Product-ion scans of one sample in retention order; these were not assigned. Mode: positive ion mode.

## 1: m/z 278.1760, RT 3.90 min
strong (>30%): 191.065 218.090 233.116 117.041 91.021 105.040 204.074 205.080 179.063 178.055 155.062
medium (5-30%): 192.071 203.066 278.176 129.043 193.082 115.025 217.083

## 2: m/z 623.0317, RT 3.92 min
strong (>30%): 540.003 623.032 477.985 558.015
medium (5-30%): 393.963 475.990 455.982 413.970 415.966 331.943 351.950 541.006 289.930 457.979 269.923
weak (<5%): 353.947 329.947 373.955

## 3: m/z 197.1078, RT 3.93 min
strong (>30%): 154.049 70.029 98.028 124.084 197.108
medium (5-30%): 169.111 141.113 153.041 100.045 72.044 137.045 155.052 98.944 92.990 109.047 195.092
weak (<5%): 152.084 126.052

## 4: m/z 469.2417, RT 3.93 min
strong (>30%): 263.123 70.030 129.075 226.137 120.052 136.049 84.047 110.042 231.107 217.115 299.245 266.145 169.111 254.135
medium (5-30%): 102.024 389.207 264.128 115.057

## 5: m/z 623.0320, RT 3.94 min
strong (>30%): 540.004 623.031 477.985 558.014
medium (5-30%): 393.963 475.990 455.982 413.971 415.966 331.943 351.950 541.006 289.930 457.979
weak (<5%): 269.922 353.947 287.934 290.914

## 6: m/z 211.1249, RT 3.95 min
strong (>30%): 154.049 211.125 138.102 98.028 70.029 183.128 114.063
medium (5-30%): 86.063 155.131 127.059 153.040 110.040 72.009 134.998 111.997 194.099 166.099 139.104

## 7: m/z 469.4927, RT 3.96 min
strong (>30%): 263.123 129.075 226.137 70.029 136.049 120.052 84.047 110.042 299.246 231.107 266.148 169.111 217.116
medium (5-30%): 115.057 264.125 84.011 371.198 254.133

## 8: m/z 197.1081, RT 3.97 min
strong (>30%): 154.049 98.029 124.084 70.030
medium (5-30%): 153.041 197.107 169.110 72.045 137.044 141.112 100.044 111.998 180.081 126.052 130.975 179.095 155.057 98.944

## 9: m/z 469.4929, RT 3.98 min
strong (>30%): 263.124 129.075 70.029 120.052 84.047 136.049 231.107 169.111 110.041 226.137 299.246
medium (5-30%): 266.147 254.135 217.115 389.211 102.024 166.062 115.057

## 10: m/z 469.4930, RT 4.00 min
strong (>30%): 129.074 263.125 136.049 226.137 70.030 120.052 110.041 169.111 84.047 231.108 266.147 217.115
medium (5-30%): 299.246 102.024 389.208 115.058 166.063 197.108

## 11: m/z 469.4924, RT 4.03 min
strong (>30%): 263.123 129.075 120.052 70.030 226.137 136.049 231.107 266.146 169.110 217.115 84.047 110.041
medium (5-30%): 299.246 102.024 166.064 84.011 245.111 254.133

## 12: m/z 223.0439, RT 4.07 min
strong (>30%): 208.992 207.012 190.981
medium (5-30%): 209.994 169.011 210.987 110.040 191.979 91.024 194.974 150.999 130.973 196.956 208.012 98.943
weak (<5%): 192.981 189.001 100.959

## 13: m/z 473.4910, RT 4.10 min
strong (>30%): 129.075 263.124 110.041 70.029 226.138 120.052 299.245 136.049 169.110 84.048 116.042 231.107 266.146
medium (5-30%): 217.115 326.162 195.094 102.024 115.057

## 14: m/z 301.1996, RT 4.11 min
strong (>30%): 133.034 186.164 95.054 87.022 116.005 73.989
medium (5-30%): 88.007 109.071 98.976 97.992 81.036 151.123 187.167 85.069 284.172 69.992 88.043
weak (<5%): 69.034

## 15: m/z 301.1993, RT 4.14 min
strong (>30%): 133.034 186.165 95.053 87.022
medium (5-30%): 116.005 73.989 113.030 88.006 109.072 85.068 151.124 98.976 284.171 81.036 169.136 84.048
weak (<5%): 256.176 69.993

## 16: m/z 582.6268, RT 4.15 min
strong (>30%): 263.123 110.042 70.029 169.111 226.137
medium (5-30%): 129.074 136.048 264.127 266.146 326.158 171.054 209.073 120.051 217.116 86.064 526.242 127.060 197.109

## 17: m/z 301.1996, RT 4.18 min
strong (>30%): 113.031
medium (5-30%): 110.041 208.127 133.034 248.120 68.997 261.126 148.985 186.166 95.054 120.051 299.043 88.005
weak (<5%): 276.191 114.032 116.007 152.044 231.105

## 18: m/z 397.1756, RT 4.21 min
strong (>30%): 397.174
medium (5-30%): 110.042 129.075 120.052 84.047 70.029 130.974 311.130
weak (<5%): 116.043 103.022 226.130 84.011 183.131 121.056 231.107 176.096 371.237 155.055

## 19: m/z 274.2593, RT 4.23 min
strong (>30%): 274.259
medium (5-30%): 256.248 88.042 106.056 117.041 70.029 212.218 102.062 178.054
weak (<5%): 130.973 191.067 110.042 203.067 193.084 205.088 230.235 84.048 86.064

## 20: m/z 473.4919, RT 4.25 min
strong (>30%): 299.246 84.047 263.126 129.075 136.049
medium (5-30%): 226.135 231.106 217.116 120.052 70.029 110.041 169.111 300.249 266.145 102.024 116.040 389.211 84.010

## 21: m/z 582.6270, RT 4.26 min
strong (>30%): 263.124 110.043
medium (5-30%): 70.029 120.052 129.074 264.127 169.111 226.138 266.146 127.058 197.108 115.057 166.062 326.159 136.050 558.013 245.111 86.064

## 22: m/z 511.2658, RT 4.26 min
strong (>30%): 263.124 70.029 226.137 129.075 136.049 169.112 120.051 110.042 217.114 102.024 231.106 155.058
medium (5-30%): 84.048 141.078 197.109 266.148 337.211 233.108

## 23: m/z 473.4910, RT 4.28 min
strong (>30%): 299.246 129.074 70.028 120.053 136.049 110.042 84.047 300.251 226.136 263.124
medium (5-30%): 169.109 254.134 116.042 217.114 266.147 102.024 231.106 115.057

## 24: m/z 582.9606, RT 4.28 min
strong (>30%): 263.124 129.074 110.042 70.029 169.110
medium (5-30%): 226.139 197.108 120.052 341.078 166.062 115.058 558.015 171.053 264.050 266.146 84.048 136.048 86.062

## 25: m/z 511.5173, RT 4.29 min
strong (>30%): 263.123 129.075 226.137 120.052 169.111 136.049 70.029 266.147 84.046
medium (5-30%): 110.043 231.106 389.206 245.114 115.059 264.128 86.063 217.114 509.304

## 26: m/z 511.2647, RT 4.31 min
strong (>30%): 263.124 129.074 136.050 70.029 120.053 217.115 226.136
medium (5-30%): 231.107 84.048 244.149 110.041 169.112 264.127 155.064 266.147 84.011 166.063 143.092

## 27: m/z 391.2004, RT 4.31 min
strong (>30%): 391.201
medium (5-30%): 389.212 110.042 129.073 130.974 148.985 70.029 286.142 84.047 112.061 197.116 136.049 123.089 226.139 127.059
weak (<5%): 229.115 120.049 186.113

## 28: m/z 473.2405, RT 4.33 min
strong (>30%): 299.245 129.075 226.138 263.125 70.029 136.050 110.041 120.053 266.147 84.047 231.106
medium (5-30%): 169.111 197.108 84.011 166.064 116.042 115.056 156.054

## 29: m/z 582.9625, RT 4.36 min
strong (>30%): 263.124 110.041 226.137
medium (5-30%): 169.111 264.126 129.075 70.029 217.115 84.047 326.158 197.108 120.052 115.058 558.016 266.143 155.059 171.053 136.049

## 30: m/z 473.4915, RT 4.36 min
strong (>30%): 299.245 129.075 120.052 110.041 263.125
medium (5-30%): 136.049 70.029 226.138 217.116 300.252 102.024 169.109 86.064 231.105 227.085 116.041 130.975 264.129

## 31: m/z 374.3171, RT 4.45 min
strong (>30%): 255.216
medium (5-30%): 256.221 110.041 84.048 148.987 130.974 120.051 223.032 167.000 129.073 70.030
weak (<5%): 147.088 136.049 374.319 103.023 185.083 169.109 162.079

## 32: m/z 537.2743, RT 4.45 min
strong (>30%): 263.123 129.074 461.184 70.029 110.042
medium (5-30%): 226.138 169.111 155.055 120.053 86.063 217.117 227.086 264.126 443.168 197.108 535.329 84.047 171.053

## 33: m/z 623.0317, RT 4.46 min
strong (>30%): 540.004 623.032 477.984 558.015
medium (5-30%): 393.963 475.989 455.982 413.970 415.966 331.943 351.950 541.005 289.930 457.978 353.946 269.922 287.934 290.914

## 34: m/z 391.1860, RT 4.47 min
strong (>30%): 391.186 374.182 359.159
medium (5-30%): 211.060 375.185 335.119 360.165 318.117 283.250 227.056 132.074 269.233 154.991 303.091 376.181
weak (<5%): 70.029 284.251 212.064

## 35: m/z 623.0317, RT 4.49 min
strong (>30%): 540.004 623.031 477.985 558.015
medium (5-30%): 475.990 393.963 455.983 413.970 415.966 331.943 351.951 541.005 289.930 457.979 353.946 269.922 290.915
weak (<5%): 287.935

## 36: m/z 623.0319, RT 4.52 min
strong (>30%): 540.004 623.031 477.985 558.015
medium (5-30%): 393.963 475.990 455.982 413.970 415.965 331.943 351.950 541.006 289.930 457.978 287.935
weak (<5%): 290.914 353.946 269.922

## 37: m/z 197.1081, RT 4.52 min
strong (>30%): 154.049 70.029 124.084 98.028 197.108 169.110
medium (5-30%): 72.045 153.040 141.112 100.044 137.044 180.078 126.050 111.998 112.960
weak (<5%): 126.015 152.085 130.973

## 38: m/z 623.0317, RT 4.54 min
strong (>30%): 540.003 623.031 477.985 558.015
medium (5-30%): 393.963 475.989 455.982 413.970 415.966 331.943 351.950 541.006 289.931 457.978 353.945
weak (<5%): 290.915 287.934 269.923

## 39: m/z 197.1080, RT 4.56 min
strong (>30%): 154.049 98.028 70.029 124.085 197.107 169.110
medium (5-30%): 153.042 72.046 141.113 155.055 100.046 137.044 195.090 127.060 180.078 152.082 99.031 98.944

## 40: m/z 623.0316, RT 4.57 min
strong (>30%): 540.003 623.031 477.984 558.014
medium (5-30%): 393.963 475.989 455.982 413.970 415.966 331.943 351.951 541.007 289.930 457.978 269.922 290.914
weak (<5%): 353.947 373.956

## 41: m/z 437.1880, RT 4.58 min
strong (>30%): 437.187
medium (5-30%): 397.173 110.042 398.178 129.075
weak (<5%): 70.030 415.183 120.052 303.109 266.145 136.050 115.057 217.113 416.184 229.136 226.136 263.125 254.136

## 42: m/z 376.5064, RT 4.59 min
strong (>30%): 358.187 343.163
medium (5-30%): 211.060 359.190 319.125 360.187 344.166 302.121
weak (<5%): 154.992 212.064 179.031 320.128 345.163 195.064 287.097 126.994 194.055 213.058

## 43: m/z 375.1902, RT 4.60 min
strong (>30%): 358.187 375.190 343.163
medium (5-30%): 359.190 211.060 344.166 319.125 179.031 302.121 360.187 195.063 154.992
weak (<5%): 287.097 345.163 212.064 138.995 194.055 320.127

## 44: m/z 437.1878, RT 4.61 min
strong (>30%): 437.187 397.174
medium (5-30%): 398.177 415.183 110.041 129.075 70.029 136.050
weak (<5%): 120.053 183.127 375.189 217.116 116.040 226.138 416.191 399.174 197.107 435.264

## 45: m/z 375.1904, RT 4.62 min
strong (>30%): 375.190 358.187 343.163
medium (5-30%): 359.190 211.060 344.167 319.125 179.031 302.121 360.187 154.992
weak (<5%): 195.062 287.097 345.163 138.995 212.064 320.129 315.131

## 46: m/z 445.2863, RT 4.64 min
strong (>30%): 186.127
medium (5-30%): 187.131 72.045 214.125 443.325 369.185 129.075 247.070
weak (<5%): 132.076 110.042 375.189 86.064 155.061 188.130 314.184 285.085 371.199 84.048

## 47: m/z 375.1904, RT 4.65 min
strong (>30%): 358.186 375.190 343.163
medium (5-30%): 359.189 344.166 211.060 255.217 319.124 179.031 302.122 195.063 360.186 154.992
weak (<5%): 345.163 256.221 287.098 212.063 126.994

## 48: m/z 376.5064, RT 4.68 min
strong (>30%): 255.216
medium (5-30%): 256.219 374.317 358.187
weak (<5%): 343.161 211.060 223.031 130.974 148.987 120.051 359.191 167.000 257.223 95.054 302.121

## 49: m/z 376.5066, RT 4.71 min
strong (>30%): 255.216
medium (5-30%): 256.221 130.976 374.319 148.987
weak (<5%): 223.030 129.075 358.188 110.041 166.999 120.053 70.030 211.125 136.051 181.112 343.163 319.124 302.118

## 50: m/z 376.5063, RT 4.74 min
strong (>30%): 255.216 223.030 130.974 148.987
medium (5-30%): 120.052 70.029 110.041 256.221 358.187 136.052 211.129 226.138 145.075 84.046 374.320 129.074 343.163 166.999

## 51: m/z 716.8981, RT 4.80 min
strong (>30%): 176.016 247.058 129.074 201.103 86.063 219.062 433.131
medium (5-30%): 286.127 318.102 300.143 415.124 258.091 229.104 482.220 171.052 284.148 197.108 474.217

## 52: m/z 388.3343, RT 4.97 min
strong (>30%): 283.249 132.075
medium (5-30%): 284.252 269.234 255.216 388.331 114.062 150.088 88.043 133.077
weak (<5%): 70.028 299.143 270.240 256.224 148.986 120.055 167.001 326.292

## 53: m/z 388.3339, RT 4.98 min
strong (>30%): 283.250 132.074
medium (5-30%): 269.233 284.253 255.217 388.333 70.029 130.975 114.062 84.048
weak (<5%): 150.088 270.241 133.076 256.219 88.043 95.054 191.004 223.136

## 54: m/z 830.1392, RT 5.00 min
strong (>30%): 129.074 346.097 445.171 830.138
medium (5-30%): 231.062 86.063 558.254 200.120 589.332 651.352 412.281 187.049 654.429 258.127 417.177 341.168 342.190 120.053

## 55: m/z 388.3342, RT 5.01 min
strong (>30%): 283.250 132.075 269.231
medium (5-30%): 388.335 284.255 255.217 110.042 114.064 270.242 386.286 70.030 176.984
weak (<5%): 133.082 271.241 167.000 181.074 120.051 150.088

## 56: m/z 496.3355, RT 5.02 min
strong (>30%): 184.051
medium (5-30%): 104.076 124.973 475.198 419.166 129.077 496.340 327.278 130.974 313.262 476.209 70.028 493.216 86.063 148.986 171.041 185.054 110.042

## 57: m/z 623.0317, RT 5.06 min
strong (>30%): 540.004 623.031 477.985 558.015
medium (5-30%): 475.989 393.963 455.982 413.970 415.966 331.942 351.950 289.930 541.006 457.978 269.923 290.914 287.934
weak (<5%): 395.959

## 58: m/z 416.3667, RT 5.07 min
strong (>30%): 297.266
medium (5-30%): 298.269 283.250 416.364
weak (<5%): 132.075 299.272 110.040 295.245 284.255 129.079 97.068 207.053 196.047 84.046 211.129 310.263 296.241

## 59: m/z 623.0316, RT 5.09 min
strong (>30%): 540.004 623.032 477.985 558.015
medium (5-30%): 475.989 393.963 455.983 415.966 413.970 331.944 351.950 541.006 289.931 457.978 287.934 353.946 329.947 395.959

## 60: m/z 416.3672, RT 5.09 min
strong (>30%): 297.266
medium (5-30%): 298.270 283.249 416.369
weak (<5%): 284.251 309.263 132.075 299.272 129.076 148.986 207.054 119.057 110.042 311.287 109.071 360.240 255.212 122.068

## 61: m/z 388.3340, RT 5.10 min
strong (>30%): 283.249 132.075
medium (5-30%): 269.232 284.252 388.334 255.217 150.087 114.062 70.030
weak (<5%): 133.080 270.236 386.234 130.974 386.290 85.067 145.075 285.251 197.114

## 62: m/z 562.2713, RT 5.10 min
strong (>30%): 283.250
medium (5-30%): 284.253 489.214 244.069
weak (<5%): 471.207 507.228 490.207 129.077 482.307 120.053 187.084 155.056 226.144 451.202 86.063 285.257 148.986 263.122

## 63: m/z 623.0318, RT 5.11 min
strong (>30%): 540.004 623.032 477.985 558.015
medium (5-30%): 393.963 475.990 455.982 413.970 415.966 331.943 351.951 541.007 289.930 457.979 353.946
weak (<5%): 269.922 290.914 395.958

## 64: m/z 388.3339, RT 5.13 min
strong (>30%): 283.250 132.075
medium (5-30%): 284.253 269.232 388.334 114.063 255.216 133.078 150.086 88.041
weak (<5%): 386.239 386.288 135.019 256.216 95.055 109.072 131.059 115.063

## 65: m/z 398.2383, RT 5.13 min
strong (>30%): 283.249 398.236
weak (<5%): 129.073 70.030 171.054 85.070 81.036 284.073 285.233 130.975 109.070 86.062

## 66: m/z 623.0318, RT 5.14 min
strong (>30%): 540.003 623.031 477.985 558.015
medium (5-30%): 393.963 475.989 455.982 413.970 415.965 331.943 351.950 541.007 289.930 457.978 373.956 290.915 353.945 269.923

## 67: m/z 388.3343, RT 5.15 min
strong (>30%): 283.249 132.075
medium (5-30%): 284.256 255.220 388.330 269.232 386.285 114.062 150.087 386.235 157.077 145.077 171.097 88.042 119.057 148.988 131.060 202.088

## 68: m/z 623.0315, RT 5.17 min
strong (>30%): 540.004 623.032 477.985 558.014
medium (5-30%): 475.989 393.963 455.982 413.970 331.943 415.965 351.951 541.008 289.930 457.979 269.922 353.945 329.947 290.914

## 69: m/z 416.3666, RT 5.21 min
strong (>30%): 297.266 283.249
medium (5-30%): 298.269 132.075 284.251 416.368 311.283 295.251
weak (<5%): 110.041 285.255 114.061 84.047 309.266 83.051 119.056 129.078 133.075 414.312

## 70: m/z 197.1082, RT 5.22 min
strong (>30%): 154.049 98.028 124.085 70.030 169.111 72.046
medium (5-30%): 153.042 197.107 137.043 126.053 111.997 100.045 141.113 155.052 195.092 180.080
weak (<5%): 125.046 109.060

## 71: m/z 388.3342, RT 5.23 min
strong (>30%): 283.249 132.075
medium (5-30%): 284.253 388.331 114.063
weak (<5%): 133.077 88.043 150.088 129.041 145.078 285.254 157.076 86.064 171.093 119.058 70.030 131.057 386.238

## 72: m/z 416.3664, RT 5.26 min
strong (>30%): 311.282 297.266 132.074 283.249
medium (5-30%): 312.287 416.365 298.267 114.062 150.086 284.249 70.029
weak (<5%): 133.078 313.288 120.053 88.044 148.989 295.248 309.267

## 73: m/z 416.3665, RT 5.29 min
strong (>30%): 311.282 132.075 297.266 283.249
medium (5-30%): 312.286 416.366 150.087 298.269 114.062 133.076 284.255 88.042
weak (<5%): 309.266 295.247 414.349 120.053 70.028 413.321

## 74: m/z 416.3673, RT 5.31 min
strong (>30%): 311.283 132.075
medium (5-30%): 297.266 312.287 416.367 283.249 114.062 298.268 88.043 150.087 133.078
weak (<5%): 284.255 295.249 309.269 313.288 84.046 70.028 413.317

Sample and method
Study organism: Skin microbe isolates
MS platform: impact HD
Extract: SPE HLB, 100% MeOH elution
Setting: human skin isolate
Material: culture extract of skin isolate
Medium: TSB
Title: Human Skin Microbiome Isolates
